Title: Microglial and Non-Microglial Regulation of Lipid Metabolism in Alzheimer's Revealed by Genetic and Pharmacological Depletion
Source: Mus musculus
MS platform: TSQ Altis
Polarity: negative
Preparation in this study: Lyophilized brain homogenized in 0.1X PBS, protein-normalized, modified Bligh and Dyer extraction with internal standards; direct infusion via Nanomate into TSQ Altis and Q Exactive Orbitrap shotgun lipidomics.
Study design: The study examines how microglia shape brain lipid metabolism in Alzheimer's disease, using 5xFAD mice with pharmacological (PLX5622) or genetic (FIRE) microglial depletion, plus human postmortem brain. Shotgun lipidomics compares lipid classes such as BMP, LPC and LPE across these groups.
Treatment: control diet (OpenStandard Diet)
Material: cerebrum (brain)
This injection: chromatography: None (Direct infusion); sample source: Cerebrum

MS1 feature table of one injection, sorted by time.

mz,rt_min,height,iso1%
629.3,0.03,6.2e4,-
589.7,0.03,6.1e4,-
639.5,0.03,5.8e4,-
899.5,0.03,4.4e4,-
895.2,0.03,2.7e4,-
884.4,0.03,1.4e5,-
756.5,0.03,1.1e5,-
587.6,0.03,5.1e4,-
695.8,0.03,4.4e4,-
641.6,0.04,7.1e4,-
522.5,0.04,6.3e4,-
676.7,0.04,6.2e4,-
583.7,0.04,5.3e4,-
895.6,0.04,3.9e4,-
661.9,0.05,4.4e4,-
937.8,0.05,4.0e4,-
605.7,0.05,3.9e4,-
621.5,0.05,3.7e4,-
828.7,0.05,3.6e4,-
960.9,0.05,2.9e4,-
528.0,0.06,3.7e4,-
903.5,0.06,2.8e4,-
759.2,0.07,7.4e4,-
523.0,0.07,5.9e4,-
986.6,0.07,5.2e4,-
912.6,0.07,5.0e4,-
900.1,0.07,4.2e4,-
619.3,0.07,3.7e4,-
971.4,0.07,2.5e4,-
838.3,0.08,8.4e4,-
839.6,0.08,7.9e4,-
922.5,0.08,5.1e4,-
930.9,0.08,4.8e4,-
916.4,0.08,4.2e4,-
962.1,0.08,3.8e4,-
981.0,0.08,3.6e4,-
957.6,0.08,2.9e4,-
951.9,0.08,2.8e4,-
950.7,0.08,2.7e4,-
639.2,0.08,8.1e4,-
859.5,0.08,6.2e4,-
666.3,0.08,6.1e4,-
604.5,0.08,4.9e4,-
594.9,0.08,4.3e4,-
650.0,0.08,4.1e4,-
910.1,0.08,2.5e4,-
999.6,0.08,1.9e4,-
705.0,0.09,6.3e4,-
646.2,0.09,6.3e4,-
688.8,0.09,5.4e4,-
755.8,0.09,4.8e4,-
785.9,0.09,4.8e4,-
598.2,0.09,4.2e4,-
946.5,0.09,3.3e4,-
901.0,0.09,2.4e4,-
622.1,0.09,2.1e4,-
712.4,0.10,2.2e5,63
714.3,0.10,1.7e5,-
707.3,0.10,1.2e5,-
717.1,0.10,7.3e4,-
703.2,0.10,5.1e4,-
680.4,0.10,5.0e4,-
596.7,0.10,4.5e4,-
512.3,0.10,4.4e4,-
607.1,0.10,4.4e4,-
661.0,0.10,4.2e4,-
974.3,0.10,3.1e4,-
977.8,0.10,3.0e4,-
953.3,0.10,2.6e4,-
857.7,0.11,9.5e4,-
602.7,0.11,7.9e4,-
881.6,0.11,6.6e4,-
603.6,0.11,5.7e4,-
587.2,0.11,5.2e4,-
716.6,0.11,4.8e4,-
966.6,0.11,4.7e4,-
638.5,0.11,4.4e4,-
643.7,0.11,3.9e4,-
997.2,0.11,3.9e4,-
909.1,0.11,3.6e4,-
520.5,0.12,9.9e4,-
787.8,0.12,8.0e4,-
681.6,0.12,6.9e4,-
616.3,0.12,6.4e4,-
613.2,0.12,6.1e4,-
920.7,0.12,5.4e4,-
846.1,0.12,5.2e4,-
996.7,0.12,4.7e4,-
948.8,0.12,4.7e4,-
593.0,0.12,3.9e4,-
583.4,0.12,3.8e4,-
915.5,0.12,3.8e4,-
859.7,0.12,3.7e4,-
985.0,0.12,3.3e4,-
958.8,0.12,2.7e4,-
748.7,0.13,1.1e5,-
521.6,0.13,9.2e4,-
586.8,0.13,7.7e4,-
854.5,0.13,6.4e4,-
617.6,0.13,5.5e4,-
627.7,0.13,5.4e4,-
985.4,0.13,5.1e4,72
935.7,0.13,4.4e4,-
994.4,0.13,3.8e4,-
926.6,0.13,3.2e4,-
765.2,0.13,7.2e4,-
649.6,0.13,6.9e4,-
591.8,0.13,6.1e4,-
610.6,0.13,5.2e4,-
606.5,0.13,5.0e4,-
967.5,0.13,5.0e4,-
585.6,0.13,4.8e4,-
987.9,0.13,4.6e4,-
513.2,0.13,4.4e4,-
595.8,0.13,4.0e4,-
923.9,0.13,3.8e4,-
892.3,0.13,3.7e4,-
663.7,0.13,3.5e4,-
982.2,0.13,2.8e4,-
955.8,0.13,2.7e4,-
906.7,0.14,8.8e4,-
641.3,0.14,6.6e4,-
528.7,0.14,6.4e4,-
724.8,0.14,6.3e4,-
856.0,0.14,6.1e4,-
867.0,0.14,6.1e4,-
631.4,0.14,5.7e4,-
904.7,0.14,5.4e4,-
908.1,0.14,4.0e4,-
670.2,0.14,4.0e4,-
508.5,0.14,3.8e4,-
630.3,0.14,3.5e4,-
826.5,0.15,9.4e4,-
718.7,0.15,8.6e4,-
722.4,0.15,8.6e4,-
735.6,0.15,8.3e4,-
740.9,0.15,6.6e4,-
754.2,0.15,6.3e4,-
535.0,0.15,5.7e4,-
752.9,0.15,5.5e4,-
642.2,0.15,5.5e4,-
739.9,0.15,5.3e4,-
919.7,0.15,4.7e4,-
510.7,0.15,4.2e4,-
669.8,0.15,4.1e4,-
873.6,0.15,3.5e4,-
983.6,0.15,3.5e4,-
731.2,0.16,7.6e4,-
662.7,0.16,7.6e4,-
863.5,0.16,6.9e4,-
736.2,0.16,6.3e4,-
604.7,0.16,5.2e4,-
979.5,0.16,4.4e4,-
912.3,0.16,1.8e4,-
564.0,0.17,1.1e5,-
727.9,0.17,9.8e4,-
858.4,0.17,8.7e4,-
535.5,0.17,8.3e4,-
637.2,0.17,7.4e4,-
635.5,0.17,7.2e4,-
758.7,0.17,7.1e4,-
668.1,0.17,6.6e4,-
869.6,0.17,6.4e4,-
840.1,0.17,5.5e4,-
814.1,0.17,5.0e4,-
648.4,0.17,4.9e4,-
733.7,0.17,4.8e4,-
882.0,0.17,4.6e4,-
965.8,0.17,4.4e4,-
946.3,0.17,4.3e4,-
977.5,0.17,4.1e4,-
960.5,0.17,4.0e4,-
614.2,0.17,3.8e4,-
603.9,0.17,3.8e4,-
915.6,0.17,3.7e4,-
925.3,0.17,3.4e4,-
759.6,0.18,8.2e4,-
701.7,0.18,7.8e4,-
689.2,0.18,7.7e4,-
878.1,0.18,6.4e4,-
732.3,0.18,6.3e4,-
671.5,0.18,6.1e4,-
923.3,0.18,5.9e4,-
921.9,0.18,5.7e4,-
628.4,0.18,5.5e4,-
741.9,0.18,4.8e4,-
816.1,0.18,3.5e4,-
658.0,0.18,1.2e5,-
864.7,0.18,9.0e4,-
631.7,0.18,7.9e4,-
669.2,0.18,7.7e4,-
692.8,0.18,7.3e4,-
881.4,0.18,7.1e4,-
704.7,0.18,6.6e4,-
945.8,0.18,6.6e4,-
650.4,0.18,6.5e4,-
931.6,0.18,6.5e4,75
948.3,0.18,6.5e4,-
716.7,0.18,6.4e4,-
996.2,0.18,6.3e4,95
